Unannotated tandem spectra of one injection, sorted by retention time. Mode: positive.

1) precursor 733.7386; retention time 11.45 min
mz|Abundance [%]
158.9613|55
220.1005|69
226.9510|100
247.1984|62
253.8786|55
362.9188|62
420.2165|56
430.9122|78
431.0168|57
446.2983|54
452.5245|58
511.8275|52
566.8912|64
599.0706|56
632.4758|57
663.4568|58
664.4339|54
731.5887|92

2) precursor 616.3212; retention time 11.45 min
mz|Abundance [%]
122.1016|21
195.1614|19
207.1055|17
239.0943|46
270.9961|22
283.0512|24
299.0578|20
355.0657|21
356.0685|28
357.0676|51
358.0653|26
359.0651|34
613.1830|52
613.3383|100
613.4309|17
613.6091|24
614.1851|79
614.3461|24

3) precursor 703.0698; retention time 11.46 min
mz|Abundance [%]
129.9849|10
158.9611|23
187.0934|9
222.8693|10
226.9505|69
243.9368|10
264.8502|9
271.0779|10
362.9284|35
430.9124|100
498.8871|15
566.9004|20
567.8923|13
630.4807|9
698.9833|21
699.4979|30
701.3339|15
701.4003|20

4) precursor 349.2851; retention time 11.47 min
mz|Abundance [%]
142.1218|21
199.0109|20
203.1331|24
218.1714|34
227.2097|32
270.7213|23
281.2659|25
306.1648|29
347.1387|23
347.1716|27
347.2593|100
347.6653|34
349.2802|28

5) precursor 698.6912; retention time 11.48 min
mz|Abundance [%]
183.1707|30
226.9502|100
279.1874|29
311.2986|60
313.2769|30
393.9127|34
430.9165|75
441.2294|30
469.2726|69
470.2856|86
497.3141|33
498.8958|50
555.0465|30
566.8871|82
634.4046|35
669.9672|31
696.5187|41
696.6532|34

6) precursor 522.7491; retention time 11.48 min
mz|Abundance [%]
151.1547|39
174.1157|43
184.8919|84
185.1175|43
213.0380|39
254.2847|35
261.1332|38
311.2656|42
413.2547|37
418.7621|38
442.3311|41
483.3399|78
486.7886|40
519.4133|100
519.8422|42
520.4089|91
520.5367|37
520.8074|37

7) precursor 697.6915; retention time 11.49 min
mz|Abundance [%]
158.9662|17
226.9549|42
257.2075|22
272.1927|20
285.2407|30
311.2991|17
362.9318|27
430.9142|84
441.2477|32
442.2473|33
469.2779|100
470.2772|36
497.3052|38
498.3146|19
562.4769|17
667.4623|20
694.4717|24
695.4853|17

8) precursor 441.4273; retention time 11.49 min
mz|Abundance [%]
156.0917|16
158.9687|17
242.2829|15
248.0498|16
273.0699|17
282.3075|15
295.1959|15
298.3426|18
309.2426|14
315.1562|21
326.9138|18
357.1710|19
371.0480|14
371.1546|15
371.2435|16
372.1642|17
438.5013|100
439.5122|82

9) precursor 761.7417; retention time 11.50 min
mz|Abundance [%]
95.0858|17
135.0114|17
173.1661|17
219.0871|16
239.9502|18
268.1013|17
382.3050|15
407.1644|16
462.3333|19
469.2749|19
483.2922|66
483.3430|15
519.2955|28
697.4861|100
698.4919|45
759.4515|33
759.4944|21
759.5923|21

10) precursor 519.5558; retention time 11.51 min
mz|Abundance [%]
123.1172|54
129.9841|54
197.1007|56
212.2048|48
216.9236|44
226.9573|60
237.1106|45
245.1170|64
263.1590|46
442.3343|52
453.4091|46
460.2520|46
463.2536|48
483.2292|70
517.2231|100
517.3279|83
517.3746|92
517.8317|47

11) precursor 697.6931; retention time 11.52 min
mz|Abundance [%]
202.1386|24
226.9532|35
243.0859|28
243.1696|23
311.2958|46
362.9263|51
427.2473|27
430.9143|70
441.2479|49
469.2815|100
470.2891|40
497.3053|54
566.8948|39
627.4556|34
667.4681|49
694.9421|23
695.4772|37
695.5597|28

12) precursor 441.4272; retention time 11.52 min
mz|Abundance [%]
143.1035|22
166.0890|17
173.0902|19
203.0676|21
239.9718|17
274.0606|18
299.1682|20
303.1461|18
308.9559|17
337.2698|19
339.3559|17
371.1634|34
396.3643|17
438.2469|21
438.5025|100
439.2972|23
439.3298|18
439.5074|89

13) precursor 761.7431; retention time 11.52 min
mz|Abundance [%]
99.0437|27
226.9563|30
239.2388|24
268.1796|23
274.1397|25
295.1755|25
483.2946|29
497.3000|26
520.2972|25
529.0306|24
535.4412|25
586.4648|28
697.4890|100
698.4826|37
725.4059|25
759.4280|24
759.4881|33
759.5431|50

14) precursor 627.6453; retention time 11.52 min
mz|Abundance [%]
150.1287|39
167.0520|42
187.0742|39
213.0667|39
226.9490|39
254.2874|44
278.2169|44
297.3022|53
315.1923|52
415.2506|38
457.3284|42
541.2561|42
563.4307|39
624.4517|47
624.5637|38
625.3881|78
625.4662|100
625.6233|57

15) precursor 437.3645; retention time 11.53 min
mz|Abundance [%]
185.0441|42
196.9834|42
214.2562|55
300.9743|44
303.8637|44
323.1043|45
325.1714|51
355.9650|54
371.1671|39
391.9950|75
395.3587|42
434.2876|67
435.2221|72
435.2949|100

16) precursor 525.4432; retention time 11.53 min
mz|Abundance [%]
140.1412|9
172.9855|8
173.0798|9
179.0306|9
182.8984|8
184.8938|8
209.1895|8
240.2308|10
247.0919|8
284.2970|8
321.8644|12
455.2245|9
455.3051|14
479.4244|8
480.5213|9
483.3479|23
522.5984|100
523.5999|59

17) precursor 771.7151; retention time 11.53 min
mz|Abundance [%]
151.1569|12
158.9630|16
196.0936|12
212.1672|11
226.9532|100
265.9736|13
337.2186|14
362.9265|37
393.3158|12
401.2280|12
429.3532|11
430.9141|20
497.3129|14
498.9022|29
616.9982|16
688.5625|12
769.4519|13
769.9380|13

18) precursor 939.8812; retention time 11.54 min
mz|Abundance [%]
158.9631|26
226.9511|66
294.9384|26
362.9412|38
483.3490|26
659.3641|100
660.3624|68
661.3814|36
683.3511|38
684.3710|32
702.8671|38
703.9140|23
766.4852|23
777.5574|26
778.5193|40
791.4588|22
936.5505|36
937.5703|28

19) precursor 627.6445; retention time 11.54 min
mz|Abundance [%]
126.1315|31
131.1231|40
158.9669|35
186.0957|42
259.1203|33
264.2673|35
284.8167|32
313.2781|53
315.1958|100
316.1920|36
346.1968|36
371.2222|34
464.5221|35
541.2252|34
592.3339|32
625.4190|47
625.4790|59
625.6628|52

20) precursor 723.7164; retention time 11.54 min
mz|Abundance [%]
215.1031|20
285.2460|26
315.2303|23
351.1570|28
430.9113|23
441.2472|38
469.2765|100
470.3167|32
495.2984|43
496.3075|20
497.3041|24
497.3986|19
685.2297|23
685.4298|40
705.5885|19
720.3107|21
721.4943|21
721.5352|21

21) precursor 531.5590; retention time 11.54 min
mz|Abundance [%]
175.1197|26
177.0922|29
177.1240|29
189.0881|25
191.1039|36
226.9507|100
254.2778|28
275.1585|28
279.2010|47
282.3208|26
352.3598|33
361.1035|25
396.3759|26
430.9156|28
528.4218|28
529.3135|49
529.4038|35
529.8188|27

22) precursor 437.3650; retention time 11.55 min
mz|Abundance [%]
115.0771|52
123.0443|47
135.0021|47
142.0912|52
167.1008|45
170.0122|40
184.8827|38
215.0316|42
252.8790|41
254.8778|37
321.1364|46
349.2802|42
364.0669|39
371.1579|40
375.2799|35
434.2883|100
435.2155|72
435.2870|60

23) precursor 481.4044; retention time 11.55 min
mz|Abundance [%]
145.0787|50
150.1189|48
171.0698|58
233.0134|50
257.2724|38
327.2160|34
344.1155|41
359.2083|45
395.1330|40
395.2358|39
433.3409|45
436.1830|38
441.2978|100
442.3019|63
443.3056|38
465.3759|36
474.7893|38
478.2425|40

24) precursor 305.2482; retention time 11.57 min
mz|Abundance [%]
101.0615|98
129.0485|78
149.1618|79
207.0961|62
235.1225|86
247.1661|76
257.9135|100
261.0611|64
277.2113|74
285.2227|76
303.1084|79
303.1466|48

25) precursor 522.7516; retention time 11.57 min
mz|Abundance [%]
173.1368|87
175.0955|72
205.0594|67
235.0981|72
253.0696|77
283.1653|67
441.2623|70
441.2957|77
442.3037|74
467.2351|91
483.3468|72
484.3595|88
501.4215|74
503.2979|100
517.3412|74
519.3376|72
519.4357|91
520.3870|64

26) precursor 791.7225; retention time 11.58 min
mz|Abundance [%]
217.1223|9
291.1373|9
320.8610|9
402.6787|9
443.2499|8
452.3068|10
469.2785|19
470.2674|9
495.2778|13
495.2856|9
519.3526|9
658.2571|9
723.5005|100
724.4999|50
725.5014|26
745.4799|9
746.4880|9
788.5287|14

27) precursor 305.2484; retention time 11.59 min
mz|Abundance [%]
99.0611|40
105.0019|40
110.0902|31
149.1351|26
173.0660|32
199.2372|28
209.7906|35
212.2331|35
215.0863|43
218.8084|28
259.1964|35
266.0972|31
266.1589|30
284.7725|26
286.1576|36
303.1034|100
303.1359|53
303.1879|42

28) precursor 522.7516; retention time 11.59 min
mz|Abundance [%]
108.0817|79
148.0000|71
185.0379|62
222.1589|65
243.1160|79
268.2960|85
270.3181|74
385.2050|62
395.1713|71
423.3080|61
453.3270|65
454.9935|78
455.3099|86
480.4235|67
483.3460|100
487.7961|82
489.3091|61
520.4616|83

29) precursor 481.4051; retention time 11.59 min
mz|Abundance [%]
121.0983|20
188.1010|19
213.0717|18
242.9185|19
254.2801|21
306.8737|18
315.1798|20
359.1279|19
411.2526|26
414.2278|23
414.2643|19
417.1041|20
441.3016|100
442.3046|19
478.3193|42
479.2162|19
479.2495|24
479.4514|18

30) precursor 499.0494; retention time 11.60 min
mz|Abundance [%]
122.0966|11
158.9601|68
159.9657|10
184.8880|11
217.1017|11
223.0975|12
226.9508|100
227.9546|11
246.0848|12
294.9402|10
353.2321|10
441.2955|9
455.3096|26
456.3080|13
476.9929|11
496.2970|16
496.3369|12
496.5381|11

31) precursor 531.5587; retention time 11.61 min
mz|Abundance [%]
179.1389|15
191.1048|96
191.1395|17
192.1043|24
209.1152|26
210.1191|25
226.9498|56
227.9603|18
247.2064|15
253.1033|100
279.1923|16
396.9013|24
398.3692|30
489.4054|19
528.5471|18
529.3147|73
529.4032|21
529.8109|23

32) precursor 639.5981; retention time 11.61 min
mz|Abundance [%]
199.0910|53
262.2291|59
283.1531|58
284.2654|57
331.1751|62
335.2614|58
336.2640|56
349.1301|57
361.2310|82
376.2619|70
378.8989|56
401.2221|58
440.1797|54
444.2679|61
471.3770|59
636.4354|58
637.4857|59
637.4989|100

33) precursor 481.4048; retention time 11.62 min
mz|Abundance [%]
145.9013|38
226.9533|40
245.0930|40
285.0980|39
289.1880|37
307.1907|81
351.1444|39
368.2460|45
379.1700|46
383.2065|41
419.3866|40
436.2186|39
439.2952|53
441.2940|100
442.2968|92
479.2656|82
479.3062|43
479.4099|66

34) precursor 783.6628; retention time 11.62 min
mz|Abundance [%]
121.0150|27
158.9601|51
192.9981|32
226.9518|82
335.2177|53
389.2363|29
508.2970|28
527.1934|31
555.2153|100
559.3971|29
559.5005|28
583.2467|28
643.4841|30
647.4814|34
648.4351|30
648.4924|34
649.4877|32
780.4883|29

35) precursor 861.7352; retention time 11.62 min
mz|Abundance [%]
200.9483|18
226.9491|36
270.9848|31
279.1923|21
329.3887|20
430.9276|31
441.2895|42
442.2963|23
470.2990|19
488.8861|18
545.4372|20
583.2524|58
584.2563|25
605.2344|31
606.2519|28
723.5000|38
858.6712|21
859.5350|100

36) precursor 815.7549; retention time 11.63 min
mz|Abundance [%]
150.1255|28
226.9492|62
238.2569|27
244.1189|29
259.0744|27
288.1501|29
325.2235|30
385.3283|26
456.3226|31
456.8285|29
518.3865|37
573.3998|27
749.5117|100
812.5564|27
812.6525|34
813.4821|43
813.5227|27
813.5349|44

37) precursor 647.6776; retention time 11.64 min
mz|Abundance [%]
209.1097|13
211.0589|10
226.9540|14
335.2547|10
394.2804|11
407.2732|17
421.2912|13
508.3701|9
517.3869|15
518.3921|66
519.3920|17
535.3950|14
550.3890|15
559.3932|41
560.3983|22
629.4760|17
645.4016|10
645.4703|100

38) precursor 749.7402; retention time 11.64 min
mz|Abundance [%]
158.9666|28
205.0794|27
233.1920|30
243.0912|28
430.9161|33
441.2999|27
469.2786|61
470.2768|35
495.2933|100
496.3009|36
521.3041|28
683.4371|28
684.3998|33
709.3759|32
745.8444|28
746.8430|29
747.5320|68
747.8447|40

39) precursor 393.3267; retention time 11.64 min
mz|Abundance [%]
145.1022|44
158.9653|100
168.0405|60
172.1146|93
243.9451|42
256.9598|46
256.9972|43
309.0982|51
322.9709|43
391.1494|50
391.1949|49
391.2465|61

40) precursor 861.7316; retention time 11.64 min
mz|Abundance [%]
217.1047|22
226.9495|48
295.9442|23
398.1992|25
441.2972|64
442.3065|27
469.3838|25
570.4455|22
583.2532|100
584.2529|59
585.2599|32
605.2399|74
606.4252|23
659.4318|27
756.5717|26
795.4326|27
857.6826|38
859.5352|96

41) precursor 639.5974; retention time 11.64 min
mz|Abundance [%]
150.0404|48
158.9671|40
226.9536|38
239.2503|38
287.1549|40
311.2943|47
314.2775|40
352.3652|42
411.3294|48
432.9147|61
433.8659|37
485.7812|39
569.3134|52
570.2459|44
570.3190|44
637.3408|38
637.3981|100
637.4476|73

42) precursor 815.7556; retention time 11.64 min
mz|Abundance [%]
108.0826|10
121.1027|9
153.0533|12
194.0419|10
226.9546|11
281.9557|10
362.9303|15
399.2044|11
469.2717|14
472.9038|10
495.2882|14
510.3094|12
519.2834|10
749.5183|100
750.5193|44
751.5295|25
811.5538|13
813.5201|16

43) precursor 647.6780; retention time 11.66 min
mz|Abundance [%]
122.1235|7
207.1362|10
262.3034|11
279.1729|11
281.1960|7
335.2033|9
367.1960|9
408.3600|12
420.3206|7
517.4818|8
518.4484|7
519.4592|100
520.4615|32
521.4672|12
559.4888|8
644.4894|10
645.4877|10
645.5837|31

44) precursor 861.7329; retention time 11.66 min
mz|Abundance [%]
205.1969|15
271.0337|25
289.0493|23
323.2449|20
362.9982|14
369.2696|14
421.3575|18
442.3781|19
507.4672|15
583.3613|39
584.3577|21
585.4029|16
605.3511|31
606.3440|24
723.6465|15
857.7275|15
859.6940|100
861.7249|27

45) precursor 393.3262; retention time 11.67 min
mz|Abundance [%]
165.1176|61
166.1097|59
173.1031|45
197.2341|46
198.0510|54
198.2275|58
204.1236|57
205.2339|54
226.9902|100
293.1807|49
305.7739|63
390.3271|71
391.2010|36
391.2670|77
391.3352|54
391.3669|52

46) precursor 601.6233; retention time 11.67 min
mz|Abundance [%]
139.1341|46
211.2413|47
226.9951|51
249.2369|51
333.2132|52
334.3184|61
336.8191|49
373.3192|46
430.9932|46
443.2015|53
475.3879|79
497.9991|46
512.6536|55
563.4986|65
599.4496|100
599.5456|48
599.5919|59
599.6451|70

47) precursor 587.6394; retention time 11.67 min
mz|Abundance [%]
78.9419|21
242.1718|19
244.0024|22
279.2440|100
279.2808|18
280.2440|46
313.3117|19
357.3446|18
389.4026|23
555.5398|23
556.5297|30
569.5519|20
577.7361|22
584.5453|38
585.4532|29
585.5558|44
585.6199|32
585.9979|18

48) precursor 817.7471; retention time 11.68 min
mz|Abundance [%]
285.2982|3
469.3619|12
470.3689|3
521.4031|4
749.6547|100
750.6578|43
751.6591|15
752.6651|3
771.6382|6
772.6411|2
815.6575|10

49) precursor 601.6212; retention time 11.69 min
mz|Abundance [%]
108.1005|48
150.1608|36
154.0977|35
229.1924|46
267.1765|35
291.2445|52
315.2876|39
353.2862|50
391.3491|37
412.2937|34
417.3052|46
425.2473|46
513.4879|47
515.4332|37
516.4457|42
599.0033|37
599.4111|36
599.5675|100

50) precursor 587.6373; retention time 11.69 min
mz|Abundance [%]
189.1853|18
218.9578|23
269.3146|19
279.2414|100
280.2488|33
284.2780|23
285.2653|22
301.1911|17
311.3284|18
313.3401|22
459.0342|27
554.4663|27
554.5319|18
569.5557|34
584.4379|21
584.5469|28
585.4351|18
585.5401|40

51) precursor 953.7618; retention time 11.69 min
mz|Abundance [%]
158.9909|13
226.9914|11
435.2901|6
459.3905|7
469.3642|14
470.3656|6
521.4005|6
561.3962|9
699.6608|8
749.6539|100
750.6600|28
751.6617|13
771.6440|13
772.6452|7
817.6592|6
907.6379|28
908.6418|9
952.0924|6

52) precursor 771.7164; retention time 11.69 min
mz|Abundance [%]
122.1236|65
170.1210|58
226.9910|100
245.1603|52
285.2921|58
319.2539|57
359.2396|53
497.3979|49
547.5734|64
567.0386|55
634.9920|49
676.6816|53
701.5413|60
768.6667|88
768.9679|62
769.1445|72
769.6400|55
769.9653|51

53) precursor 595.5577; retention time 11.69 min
mz|Abundance [%]
96.0680|67
127.0567|48
227.2354|49
257.1211|50
341.9150|52
412.2129|57
484.8712|49
511.6001|55
513.3245|59
523.3972|67
525.3844|80
538.6859|100
563.5644|49
575.5383|58
577.5452|58
578.5198|58
592.5657|64
593.4926|49

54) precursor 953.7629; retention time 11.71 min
mz|Abundance [%]
158.9593|8
226.9526|15
263.1326|9
469.2842|9
509.2672|15
510.2717|12
521.3120|14
539.2281|11
561.2916|12
749.5171|100
750.5211|54
751.5161|26
771.4954|27
772.4940|12
817.5042|16
907.4723|18
908.4801|21
949.7043|9

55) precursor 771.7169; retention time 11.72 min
mz|Abundance [%]
124.1235|17
127.0334|18
131.0021|17
226.9511|100
250.0999|18
260.2003|17
353.1914|19
397.2987|17
446.3431|20
469.9232|18
475.2047|16
498.9005|28
503.0450|16
768.5221|31
768.6646|20
769.1412|18
769.5139|27
769.6227|19

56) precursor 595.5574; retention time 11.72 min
mz|Abundance [%]
188.9837|35
265.2121|35
296.2628|45
301.1324|33
307.9696|39
308.9026|33
365.1414|35
461.0453|33
469.2764|32
470.2640|33
473.3413|39
525.2889|100
526.2914|49
550.5782|41
552.2817|35
552.5108|34
593.3818|58
593.4435|48

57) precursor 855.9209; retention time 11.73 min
mz|Abundance [%]
122.0943|48
226.9512|53
257.0734|37
442.2905|37
443.3122|35
447.9200|37
583.2496|81
605.2368|44
670.4935|38
749.5133|100
753.5659|74
753.6273|37
754.5674|42
755.5887|51
852.4074|51
853.4457|35
853.5949|48
853.6481|93

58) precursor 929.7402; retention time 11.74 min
mz|Abundance [%]
218.1112|14
291.1471|11
339.1967|10
583.2542|23
607.2511|11
623.2849|17
624.2756|11
652.3171|13
659.5331|14
861.4756|100
862.4761|71
863.4764|31
864.4721|18
926.6263|11
926.7485|13
927.7180|29
927.9208|11
929.7432|25

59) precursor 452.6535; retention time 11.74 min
mz|Abundance [%]
107.0815|80
141.1269|72
160.9663|67
169.0426|69
181.0669|92
242.2819|80
268.0025|72
315.1866|64
370.2381|67
393.2088|64
401.9279|69
413.2709|100
419.2481|90
419.2807|72
445.8253|67
450.2785|64
450.3532|64
451.0798|67

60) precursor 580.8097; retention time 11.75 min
mz|Abundance [%]
95.0951|19
137.0973|17
138.1010|18
254.2808|70
254.3180|18
279.1924|100
282.3094|24
283.3224|30
305.2472|16
306.2463|15
327.2317|26
377.2971|16
494.5605|27
541.4359|23
555.3524|16
561.3754|17
577.4331|20
578.4030|19

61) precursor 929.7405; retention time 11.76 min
mz|Abundance [%]
181.0431|9
226.9508|17
508.5831|9
509.5926|13
566.8869|12
575.2748|13
583.2504|22
584.2540|11
861.4758|100
862.4758|52
863.4738|33
871.6039|9
884.9537|9
926.5176|11
927.5190|13
927.6140|12
927.7222|32
929.7323|17

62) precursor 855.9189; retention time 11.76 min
mz|Abundance [%]
158.9608|53
226.9492|30
249.0090|26
270.9844|37
354.2166|25
377.2759|28
441.2952|68
499.3357|26
583.2494|100
605.2345|69
749.5260|31
750.5254|33
753.5609|61
754.5647|30
767.5915|26
768.5914|25
783.4249|28
853.7905|29

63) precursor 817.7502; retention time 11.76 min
mz|Abundance [%]
119.0814|10
123.0904|10
133.0976|11
327.1684|11
332.1997|11
469.2839|25
495.2807|10
519.4480|11
539.2842|10
587.4609|10
601.4816|10
703.4425|10
749.5165|69
750.5145|36
751.5591|21
813.5641|15
815.5140|100
815.6151|11

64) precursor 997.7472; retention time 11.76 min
mz|Abundance [%]
142.9388|10
226.9528|16
235.1317|11
408.3004|10
560.2125|10
568.2617|10
583.2537|15
605.2302|14
607.2488|10
784.4359|10
784.5084|10
861.4792|100
862.4755|50
863.4776|23
885.5516|9
929.4725|11
930.4684|9
951.4445|13

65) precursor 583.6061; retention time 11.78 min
mz|Abundance [%]
279.1922|100
280.1969|12
281.1972|2
327.2296|9
362.9254|2
580.6355|5
581.6382|4

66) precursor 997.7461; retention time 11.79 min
mz|Abundance [%]
226.9457|12
265.9589|13
271.1456|10
339.1165|11
570.3788|11
705.4436|11
729.4855|11
731.5184|10
847.3417|12
857.5956|11
861.4734|100
862.4807|74
863.4713|20
930.4584|10
952.4368|13
993.7343|10
993.9456|14
995.6517|10

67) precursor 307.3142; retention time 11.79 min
mz|Abundance [%]
175.0401|5
222.8297|4
224.1415|4
245.1524|4
249.1722|3
305.1568|100
305.2585|4
305.2990|5

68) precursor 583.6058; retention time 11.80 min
mz|Abundance [%]
226.9508|6
257.2083|3
268.2999|3
279.1926|100
280.1962|20
281.1999|3
282.3157|4
327.2258|11
328.2299|4
379.9158|3
447.9105|5
492.5604|3
536.5654|3
551.3348|3
580.4902|3
580.6398|11
581.3588|4
581.6422|6

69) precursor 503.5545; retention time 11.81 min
mz|Abundance [%]
97.1006|41
133.0876|31
226.9481|34
232.0818|38
295.1854|33
307.1883|34
355.2142|30
371.2038|34
437.2378|100
439.2300|32
456.0305|38
457.2756|38
459.3045|37
498.0553|33
500.5207|44
501.3172|68
501.3879|52
501.5180|40

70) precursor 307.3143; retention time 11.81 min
mz|Abundance [%]
239.1493|4
259.2163|5
304.2624|6
305.1568|100

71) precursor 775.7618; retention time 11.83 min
mz|Abundance [%]
163.0744|15
211.2071|14
445.4076|15
450.7188|15
469.2776|100
470.2819|39
471.2766|16
495.2906|30
521.3085|18
547.3256|51
548.3262|30
605.9144|14
738.7509|15
771.4935|29
772.4884|56
772.5812|23
772.6425|16
772.8676|14

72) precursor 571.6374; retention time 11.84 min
mz|Abundance [%]
147.0750|11
150.1288|11
201.0707|9
226.9496|9
233.1079|10
279.1932|57
280.1997|11
289.1422|9
319.1217|10
399.2617|9
405.1037|9
507.8108|11
533.4758|10
534.3532|11
540.3541|13
558.2758|13
569.3138|100
569.4191|21

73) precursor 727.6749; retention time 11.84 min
mz|Abundance [%]
165.1340|50
195.0085|51
216.9297|59
353.9109|52
388.9558|45
415.1738|44
415.2143|44
474.3391|41
500.2434|42
501.2809|45
524.8561|52
593.8125|46
612.3930|41
662.4731|75
663.4476|50
685.4272|100
725.4177|52
725.5108|87

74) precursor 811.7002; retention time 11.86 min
mz|Abundance [%]
124.1015|38
150.1296|29
165.0211|30
181.1210|29
222.9639|30
270.9812|44
316.1917|30
371.1894|29
555.2209|66
583.2474|100
584.2423|35
635.8969|31
701.4764|36
752.5721|33
800.7947|32
809.4453|75
809.5645|38
809.8804|33

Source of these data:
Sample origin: Cyanobacteria
Instrument: maXis
Preparation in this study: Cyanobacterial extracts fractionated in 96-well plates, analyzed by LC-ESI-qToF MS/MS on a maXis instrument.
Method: LC-ESI-qToF MS/MS, maXis
Study: Cyanobacteria
